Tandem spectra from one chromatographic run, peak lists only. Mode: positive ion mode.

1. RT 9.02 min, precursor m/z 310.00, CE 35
174.96 44
176.74 58
176.93 51
179.92 47
181.00 51
201.91 98
202.92 40
203.91 241
207.83 46
208.02 41
208.99 93
210.00 65
211.08 44
239.87 55
243.99 314
244.98 205
246.00 726
246.95 160
266.92 68
267.86 590
268.86 99
280.96 130
281.90 999
282.86 136

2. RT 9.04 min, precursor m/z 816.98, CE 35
241.90 77
307.77 44
343.88 108
345.88 188
347.88 58
437.88 370
438.92 104
439.92 999
440.92 184
441.84 460
457.37 70
531.87 48
533.89 151
535.67 45
535.82 52
619.05 43

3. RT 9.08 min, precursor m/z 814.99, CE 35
241.99 99
343.86 205
345.90 209
347.95 61
437.87 999
438.82 188
439.80 956
440.87 115
441.87 221
455.36 89
455.71 43
457.37 57
457.54 59
457.73 60
531.85 134
533.83 127
534.07 77
616.92 78
618.97 103

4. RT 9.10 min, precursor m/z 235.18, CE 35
85.96 999
86.96 72

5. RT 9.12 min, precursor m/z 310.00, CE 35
174.95 60
176.86 76
180.00 41
201.84 126
203.85 229
208.04 74
209.01 83
209.90 52
224.88 40
243.95 337
244.99 204
246.00 669
246.98 189
266.85 76
267.81 559
268.81 121
280.94 176
281.92 999
282.93 161

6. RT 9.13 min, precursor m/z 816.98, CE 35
241.96 87
243.98 40
343.86 118
345.93 124
347.84 61
348.08 41
437.73 300
437.90 330
438.32 54
438.87 88
439.82 999
440.91 174
441.86 374
442.78 61
443.84 46
457.50 70
531.83 47
533.91 120
535.91 79
618.88 47

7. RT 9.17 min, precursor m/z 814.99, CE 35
241.88 73
243.95 47
343.81 146
345.92 199
347.83 57
437.87 769
438.87 127
439.82 999
440.39 41
440.86 102
441.89 287
455.39 85
455.84 58
457.50 129
531.85 114
532.86 77
533.87 158
534.72 74
535.75 55
610.09 51
617.07 49
619.02 43

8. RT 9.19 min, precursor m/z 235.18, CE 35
85.95 999
86.97 66

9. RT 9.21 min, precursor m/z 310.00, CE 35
174.86 63
176.82 64
179.92 44
201.91 130
202.93 49
203.92 234
207.94 55
208.93 92
210.01 43
211.01 41
243.98 248
244.93 172
246.00 672
246.96 204
266.87 70
267.83 603
268.87 124
280.93 115
281.90 999
282.91 94

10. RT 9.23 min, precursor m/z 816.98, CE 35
241.96 84
343.83 88
345.85 150
346.94 51
347.82 53
348.00 66
437.92 440
438.83 91
439.88 999
440.89 184
441.85 456
442.73 52
443.86 71
457.45 61
457.72 70
459.34 52
531.86 72
533.86 128
534.90 45
535.84 82
536.10 61
619.14 50
777.85 55

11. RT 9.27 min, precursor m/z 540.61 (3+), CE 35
491.20 131
491.48 96
497.68 86
509.37 74
509.74 94
525.34 47
525.79 65
679.87 46
736.35 999
736.71 704
737.23 258
737.72 87

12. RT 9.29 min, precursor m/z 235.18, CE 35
85.91 999
86.90 54

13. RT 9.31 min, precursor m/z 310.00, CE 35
174.87 42
176.89 86
180.00 47
201.96 139
202.94 48
203.90 220
209.04 95
210.09 55
224.93 41
243.99 299
245.00 201
245.99 676
246.94 208
266.88 82
267.86 620
268.86 147
280.89 104
281.90 999
282.90 125

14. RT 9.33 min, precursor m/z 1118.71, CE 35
599.39 131
759.95 55
934.49 74
956.75 97
968.94 170
970.86 76
982.91 60
987.04 58
990.75 75
991.09 78
998.33 114
1013.04 87
1013.95 84
1014.45 51
1036.41 130
1051.36 153
1064.68 250
1068.90 137
1072.64 64
1074.32 129
1081.59 70
1082.76 109
1083.58 45
1099.06 139
1100.54 100
1101.33 999

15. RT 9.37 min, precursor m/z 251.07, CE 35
114.91 57
115.96 79
116.95 49
121.87 999
122.87 48
129.91 158
172.97 81
173.94 235
174.88 45
187.96 44
209.80 49
232.92 91
233.93 232

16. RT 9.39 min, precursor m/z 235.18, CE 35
85.93 999
86.98 61

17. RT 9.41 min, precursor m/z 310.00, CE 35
174.87 43
176.84 93
201.92 127
203.92 199
207.91 86
208.96 78
224.88 45
239.95 45
243.99 305
244.96 156
246.01 619
246.98 146
266.86 92
267.83 607
268.83 92
269.04 82
280.97 142
281.90 999
282.93 109

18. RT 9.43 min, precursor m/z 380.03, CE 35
219.01 131
310.00 123
310.91 400
311.90 999
312.86 112
336.97 47

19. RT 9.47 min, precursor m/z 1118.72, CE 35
619.09 86
664.96 43
869.58 123
892.30 68
893.18 90
927.79 101
939.49 96
987.49 123
1013.45 87
1014.59 46
1016.04 86
1021.86 159
1029.59 167
1035.31 151
1064.97 111
1067.05 102
1072.48 125
1078.59 172
1080.66 51
1081.27 52
1083.78 43
1090.54 175
1099.42 49
1101.38 999

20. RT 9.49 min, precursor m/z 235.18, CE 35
85.90 999
86.92 64

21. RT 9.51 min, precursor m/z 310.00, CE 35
176.83 87
201.94 120
202.96 48
203.96 249
207.96 62
208.96 91
210.98 47
243.95 296
244.99 182
246.04 655
246.97 127
266.88 44
267.90 624
268.86 69
280.96 134
281.92 999
282.91 115

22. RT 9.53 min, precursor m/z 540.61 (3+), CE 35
491.33 162
497.49 55
497.66 41
509.40 50
509.72 85
509.91 48
510.08 69
525.53 119
679.75 53
680.25 77
736.19 999
736.81 781
737.22 297
737.71 78

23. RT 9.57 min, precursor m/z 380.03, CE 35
219.00 131
309.98 124
310.91 391
311.90 999
312.86 134

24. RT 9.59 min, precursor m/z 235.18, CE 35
85.90 999
86.88 63

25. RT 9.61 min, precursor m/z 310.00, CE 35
174.86 67
176.87 91
201.87 135
202.90 51
203.93 255
207.97 45
208.93 65
209.99 74
210.99 53
239.91 50
243.91 247
244.98 225
245.96 598
246.89 149
266.82 116
267.82 635
268.93 93
280.95 137
281.92 999
283.04 123

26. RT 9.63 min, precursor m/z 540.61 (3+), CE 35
491.12 171
491.45 171
491.80 71
497.30 44
509.50 94
509.73 77
509.91 65
510.09 75
525.65 91
680.26 42
736.29 999
736.74 886
737.22 377
737.71 94

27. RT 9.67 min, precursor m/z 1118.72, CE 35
447.32 97
661.61 78
732.55 79
804.68 52
889.18 58
925.00 106
926.69 59
944.86 46
966.87 84
990.86 214
1002.48 82
1029.76 73
1030.04 87
1043.04 192
1060.03 105
1072.67 53
1073.48 45
1077.24 115
1079.22 57
1081.13 129
1083.20 114
1089.82 180
1098.51 172
1099.59 316
1100.51 168
1100.79 102
1101.19 698
1101.45 999

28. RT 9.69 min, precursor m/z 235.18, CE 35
85.94 999
86.95 46

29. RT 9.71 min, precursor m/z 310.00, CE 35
174.93 53
176.85 93
201.91 112
202.90 41
203.95 144
207.90 64
208.94 102
210.94 41
239.88 45
243.96 278
244.96 175
245.98 523
247.00 153
266.80 93
267.83 499
268.91 67
280.79 65
281.04 86
281.91 999
282.96 125

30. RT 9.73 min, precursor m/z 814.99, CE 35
241.97 130
243.89 78
340.00 63
341.69 45
343.86 210
345.82 149
347.84 41
347.99 55
437.93 537
438.68 100
438.88 143
439.87 999
440.82 155
441.86 222
455.39 77
457.24 109
457.54 64
457.77 61
531.79 79
532.03 79
532.85 44
533.87 100
535.90 62
617.02 69
618.95 45
619.97 45
649.85 64
796.31 72

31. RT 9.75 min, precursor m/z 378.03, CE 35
307.95 53
308.91 128
309.91 999
310.90 108

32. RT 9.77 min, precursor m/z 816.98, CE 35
241.87 137
244.04 91
343.90 110
345.90 191
347.82 42
348.00 61
437.81 490
438.87 97
439.85 999
440.82 171
441.82 356
443.85 57
457.40 58
531.98 73
533.95 170
535.69 72
535.93 75
619.01 76
736.38 55
786.36 108

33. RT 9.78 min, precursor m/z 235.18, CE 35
85.96 999
86.94 50

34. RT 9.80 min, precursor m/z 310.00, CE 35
174.89 43
175.07 45
176.87 117
201.90 130
202.87 49
203.83 289
208.10 42
209.08 84
209.98 62
211.05 42
243.95 318
244.92 184
245.92 638
246.95 174
266.80 67
267.80 639
268.78 65
280.91 124
281.91 999
282.83 98
283.06 100

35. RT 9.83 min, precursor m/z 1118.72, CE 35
665.06 70
940.36 65
993.31 143
1003.15 86
1005.76 62
1020.75 65
1028.79 78
1032.30 46
1039.67 114
1052.30 42
1053.49 66
1057.03 193
1068.73 96
1069.68 144
1070.49 97
1080.48 56
1081.73 70
1097.36 61
1098.22 48
1099.15 102
1101.26 999
1118.61 82

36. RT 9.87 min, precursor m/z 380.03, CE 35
218.96 117
309.96 117
310.93 483
311.87 999
312.89 140

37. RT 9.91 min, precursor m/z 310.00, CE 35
174.91 49
176.86 62
201.85 89
202.08 84
203.92 198
207.95 52
209.04 58
243.98 261
244.97 168
245.99 585
246.92 146
266.82 49
267.03 47
267.90 499
268.78 50
268.99 49
280.92 114
281.91 999
282.86 125

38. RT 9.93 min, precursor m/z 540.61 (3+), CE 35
491.10 149
491.26 152
491.83 72
497.70 43
509.61 98
525.46 63
525.81 55
582.71 68
736.34 999
736.73 713
737.25 259

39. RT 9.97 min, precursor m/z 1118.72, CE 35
395.19 95
891.85 43
984.45 56
1019.15 73
1028.96 44
1044.04 105
1070.05 87
1071.33 55
1072.45 232
1080.96 85
1083.51 62
1083.85 92
1100.82 236
1101.35 999
1101.62 574

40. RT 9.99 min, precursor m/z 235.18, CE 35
85.93 999
86.92 52

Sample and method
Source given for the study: Lotus japonicus
Acquired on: LTQ-FT (Thermo Fisher Scientific)
Sample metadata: organism: Lotus japonicus; ecotype: MG-20; tissue: leaf
Project: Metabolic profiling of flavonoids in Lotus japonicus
